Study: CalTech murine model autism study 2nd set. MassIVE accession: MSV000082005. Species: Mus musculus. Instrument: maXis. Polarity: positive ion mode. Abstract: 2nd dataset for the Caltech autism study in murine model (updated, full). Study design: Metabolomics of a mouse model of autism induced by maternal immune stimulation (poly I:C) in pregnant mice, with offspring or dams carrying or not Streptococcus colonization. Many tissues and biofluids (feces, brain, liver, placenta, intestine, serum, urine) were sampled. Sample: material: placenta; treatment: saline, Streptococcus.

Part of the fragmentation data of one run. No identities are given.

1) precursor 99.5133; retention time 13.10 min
moz 83.0874; intensity 27 / moz 87.9221; intensity 22 / moz 87.9991; intensity 54 / moz 97.0090; intensity 100 / moz 98.0089; intensity 39

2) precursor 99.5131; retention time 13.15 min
moz 74.9372; intensity 15 / moz 85.1195; intensity 9 / moz 87.9919; intensity 18 / moz 88.0046; intensity 43 / moz 97.0115; intensity 100
moz 98.0098; intensity 22

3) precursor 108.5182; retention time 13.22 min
moz 85.0092; intensity 20 / moz 88.0044; intensity 17 / moz 96.0163; intensity 14 / moz 97.0109; intensity 13 / moz 98.0161; intensity 100
moz 106.0135; intensity 25 / moz 107.0165; intensity 24

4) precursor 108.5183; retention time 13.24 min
moz 79.9767; intensity 10 / moz 88.0226; intensity 10 / moz 89.0120; intensity 14 / moz 97.0123; intensity 55 / moz 97.9499; intensity 8
moz 98.0138; intensity 100 / moz 105.9894; intensity 16 / moz 106.0158; intensity 25 / moz 106.9975; intensity 15 / moz 107.0181; intensity 23

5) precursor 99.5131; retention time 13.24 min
moz 88.0057; intensity 22 / moz 89.0049; intensity 4 / moz 96.9932; intensity 15 / moz 97.0099; intensity 100 / moz 98.0085; intensity 23

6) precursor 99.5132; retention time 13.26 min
moz 88.0050; intensity 14 / moz 89.0030; intensity 8 / moz 92.9488; intensity 6 / moz 97.0108; intensity 100 / moz 98.0087; intensity 18

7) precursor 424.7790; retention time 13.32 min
moz 86.0966; intensity 18 / moz 125.0018; intensity 12 / moz 163.0159; intensity 10 / moz 181.0267; intensity 5 / moz 184.0732; intensity 6
moz 331.2172; intensity 7 / moz 341.2362; intensity 6 / moz 343.1937; intensity 100 / moz 344.1937; intensity 26 / moz 345.1932; intensity 4
moz 359.2457; intensity 8 / moz 361.2054; intensity 57 / moz 362.2087; intensity 12 / moz 367.2054; intensity 5 / moz 369.2148; intensity 5
moz 424.7790; intensity 69

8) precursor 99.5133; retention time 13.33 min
moz 87.0043; intensity 15 / moz 88.0041; intensity 13 / moz 88.0271; intensity 8 / moz 90.9481; intensity 5 / moz 96.0098; intensity 4
moz 97.0097; intensity 100 / moz 97.0292; intensity 13 / moz 98.0088; intensity 28

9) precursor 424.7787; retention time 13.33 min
moz 86.0977; intensity 9 / moz 125.0018; intensity 4 / moz 163.0175; intensity 8 / moz 313.2107; intensity 5 / moz 331.2203; intensity 9
moz 343.1953; intensity 100 / moz 344.1964; intensity 13 / moz 359.2487; intensity 6 / moz 361.2057; intensity 49 / moz 362.2077; intensity 5
moz 395.7672; intensity 9 / moz 424.7791; intensity 63

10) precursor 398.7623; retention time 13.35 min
moz 86.0974; intensity 11 / moz 163.0182; intensity 5 / moz 319.1945; intensity 10 / moz 320.2000; intensity 6 / moz 321.2072; intensity 6
moz 331.2166; intensity 16 / moz 337.1447; intensity 4 / moz 337.2051; intensity 100 / moz 338.2103; intensity 18 / moz 339.2229; intensity 12
moz 355.2180; intensity 16 / moz 398.7602; intensity 39

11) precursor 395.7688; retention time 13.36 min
moz 86.0984; intensity 12 / moz 124.9986; intensity 15 / moz 216.9542; intensity 7 / moz 295.1955; intensity 9 / moz 319.1969; intensity 27
moz 320.2037; intensity 13 / moz 321.2038; intensity 9 / moz 331.2163; intensity 29 / moz 337.1261; intensity 9 / moz 337.2088; intensity 100
moz 338.2102; intensity 23 / moz 339.2217; intensity 21 / moz 343.1949; intensity 9 / moz 350.8785; intensity 9 / moz 355.2146; intensity 22
moz 357.2297; intensity 10 / moz 374.9422; intensity 9 / moz 382.2663; intensity 8

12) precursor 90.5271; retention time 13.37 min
moz 79.0178; intensity 40 / moz 86.0201; intensity 11 / moz 87.0050; intensity 31 / moz 88.0235; intensity 100

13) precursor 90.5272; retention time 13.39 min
moz 74.9371; intensity 34 / moz 78.9907; intensity 24 / moz 79.0195; intensity 47 / moz 87.0060; intensity 73 / moz 88.0044; intensity 45
moz 88.0231; intensity 100

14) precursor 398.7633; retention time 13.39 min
moz 86.0960; intensity 10 / moz 184.0760; intensity 8 / moz 216.9767; intensity 5 / moz 258.0469; intensity 5 / moz 319.2023; intensity 9
moz 320.1956; intensity 7 / moz 331.2185; intensity 20 / moz 332.2234; intensity 10 / moz 337.2062; intensity 100 / moz 338.2096; intensity 17
moz 339.2237; intensity 7 / moz 339.8687; intensity 5 / moz 349.2365; intensity 5 / moz 355.2153; intensity 10 / moz 357.2265; intensity 8
moz 360.2227; intensity 6 / moz 367.1894; intensity 6 / moz 398.7616; intensity 24

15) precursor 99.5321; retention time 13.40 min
moz 79.0010; intensity 35 / moz 87.0051; intensity 79 / moz 88.0064; intensity 26 / moz 88.0253; intensity 59 / moz 89.0080; intensity 26
moz 92.9480; intensity 15 / moz 96.0106; intensity 28 / moz 97.0096; intensity 100 / moz 97.0289; intensity 54 / moz 97.9712; intensity 8
moz 98.0088; intensity 13 / moz 98.0242; intensity 13

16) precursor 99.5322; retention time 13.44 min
moz 74.9387; intensity 8 / moz 79.0173; intensity 17 / moz 87.0052; intensity 26 / moz 88.0019; intensity 19 / moz 88.0229; intensity 58
moz 88.9984; intensity 10 / moz 90.0101; intensity 10 / moz 90.9466; intensity 11 / moz 92.9478; intensity 15 / moz 96.0112; intensity 91
moz 97.0103; intensity 100 / moz 97.0282; intensity 33

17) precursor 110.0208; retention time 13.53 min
moz 78.0006; intensity 7 / moz 87.0049; intensity 83 / moz 88.0062; intensity 7 / moz 96.0100; intensity 100 / moz 97.0096; intensity 7
moz 98.0143; intensity 14 / moz 99.0134; intensity 27 / moz 105.0152; intensity 5 / moz 110.0197; intensity 10

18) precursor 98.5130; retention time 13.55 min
moz 77.9999; intensity 6 / moz 87.0053; intensity 77 / moz 88.0242; intensity 4 / moz 90.9492; intensity 12 / moz 96.0101; intensity 100

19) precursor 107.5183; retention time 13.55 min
moz 77.0011; intensity 35 / moz 86.0086; intensity 80 / moz 87.0024; intensity 100 / moz 88.9520; intensity 29 / moz 93.0181; intensity 39
moz 96.0091; intensity 44 / moz 97.9508; intensity 20 / moz 98.0148; intensity 44 / moz 102.0279; intensity 34 / moz 105.0296; intensity 43

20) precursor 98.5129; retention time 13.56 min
moz 86.0075; intensity 5 / moz 87.0052; intensity 97 / moz 90.9476; intensity 5 / moz 95.0139; intensity 8 / moz 96.0096; intensity 100

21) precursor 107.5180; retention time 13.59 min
moz 74.9711; intensity 10 / moz 86.0066; intensity 26 / moz 87.0042; intensity 22 / moz 93.0207; intensity 100 / moz 95.0125; intensity 26
moz 97.9530; intensity 19 / moz 98.9484; intensity 21 / moz 99.0125; intensity 30 / moz 105.0334; intensity 31

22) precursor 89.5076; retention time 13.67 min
moz 86.0061; intensity 5 / moz 87.0044; intensity 100

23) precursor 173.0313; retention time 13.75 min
moz 84.9612; intensity 17 / moz 90.9419; intensity 13 / moz 104.0117; intensity 18 / moz 113.9670; intensity 23 / moz 130.9658; intensity 30
moz 131.9311; intensity 45 / moz 132.0058; intensity 16 / moz 132.9588; intensity 15 / moz 133.9276; intensity 15 / moz 148.9772; intensity 85
moz 149.9402; intensity 56 / moz 149.9867; intensity 12 / moz 150.0145; intensity 100 / moz 150.9737; intensity 16 / moz 154.0862; intensity 11
moz 156.0406; intensity 16 / moz 167.9502; intensity 22 / moz 169.0293; intensity 11

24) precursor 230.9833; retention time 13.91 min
moz 128.9610; intensity 17 / moz 140.9894; intensity 100 / moz 142.9718; intensity 26 / moz 146.9646; intensity 42 / moz 161.9625; intensity 40
moz 162.9630; intensity 30 / moz 176.9717; intensity 66 / moz 179.9476; intensity 16 / moz 179.9757; intensity 16 / moz 188.9612; intensity 18
moz 191.9684; intensity 19 / moz 203.9988; intensity 24 / moz 206.9651; intensity 28 / moz 207.9658; intensity 91 / moz 208.9719; intensity 33
moz 209.9728; intensity 24 / moz 225.9766; intensity 30 / moz 226.8971; intensity 26

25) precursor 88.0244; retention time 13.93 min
moz 78.0002; intensity 67 / moz 85.0077; intensity 89 / moz 86.0046; intensity 100

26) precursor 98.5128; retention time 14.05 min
moz 77.9974; intensity 24 / moz 87.0041; intensity 100 / moz 95.9855; intensity 11 / moz 96.0035; intensity 29

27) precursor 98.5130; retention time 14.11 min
moz 77.9984; intensity 6 / moz 87.0045; intensity 92 / moz 90.9441; intensity 8 / moz 95.0214; intensity 8 / moz 96.0108; intensity 100

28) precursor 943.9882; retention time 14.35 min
moz 83.0213; intensity 14 / moz 97.0754; intensity 10 / moz 327.9696; intensity 15 / moz 363.9693; intensity 11 / moz 365.7881; intensity 8
moz 389.8108; intensity 11 / moz 586.1902; intensity 13 / moz 613.7103; intensity 8 / moz 645.8319; intensity 10 / moz 698.3787; intensity 11
moz 756.7880; intensity 11 / moz 769.7076; intensity 13 / moz 778.7188; intensity 12 / moz 796.7455; intensity 9 / moz 824.7723; intensity 14
moz 841.3981; intensity 14 / moz 842.5629; intensity 13 / moz 943.9861; intensity 100

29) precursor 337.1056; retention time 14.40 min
moz 131.0683; intensity 8 / moz 167.0153; intensity 12 / moz 201.8535; intensity 9 / moz 209.8932; intensity 13 / moz 210.8869; intensity 10
moz 211.9673; intensity 12 / moz 216.1837; intensity 11 / moz 219.8698; intensity 9 / moz 223.9135; intensity 13 / moz 225.0435; intensity 10
moz 237.9328; intensity 16 / moz 246.9131; intensity 9 / moz 251.0790; intensity 9 / moz 282.9369; intensity 10 / moz 311.8968; intensity 10
moz 331.2026; intensity 10 / moz 335.1564; intensity 18 / moz 337.1028; intensity 100

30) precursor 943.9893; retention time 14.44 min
moz 82.9459; intensity 5 / moz 526.9088; intensity 5 / moz 557.7088; intensity 7 / moz 603.7173; intensity 5 / moz 665.9067; intensity 6
moz 681.8713; intensity 4 / moz 691.7643; intensity 5 / moz 707.7950; intensity 4 / moz 717.4845; intensity 5 / moz 723.6021; intensity 4
moz 751.7218; intensity 6 / moz 762.3625; intensity 6 / moz 787.3691; intensity 6 / moz 792.9274; intensity 10 / moz 794.3701; intensity 5
moz 800.3325; intensity 5 / moz 839.7497; intensity 4 / moz 943.9948; intensity 100

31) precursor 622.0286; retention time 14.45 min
moz 227.9238; intensity 4 / moz 261.9820; intensity 2 / moz 265.9473; intensity 2 / moz 267.9361; intensity 3 / moz 269.9362; intensity 4
moz 287.9458; intensity 3 / moz 308.3775; intensity 3 / moz 309.9504; intensity 2 / moz 329.9572; intensity 2 / moz 331.9551; intensity 3
moz 354.9569; intensity 2 / moz 393.9622; intensity 3 / moz 475.9943; intensity 2 / moz 494.0064; intensity 2 / moz 540.0030; intensity 11
moz 558.0233; intensity 3 / moz 558.8749; intensity 2 / moz 622.0307; intensity 100
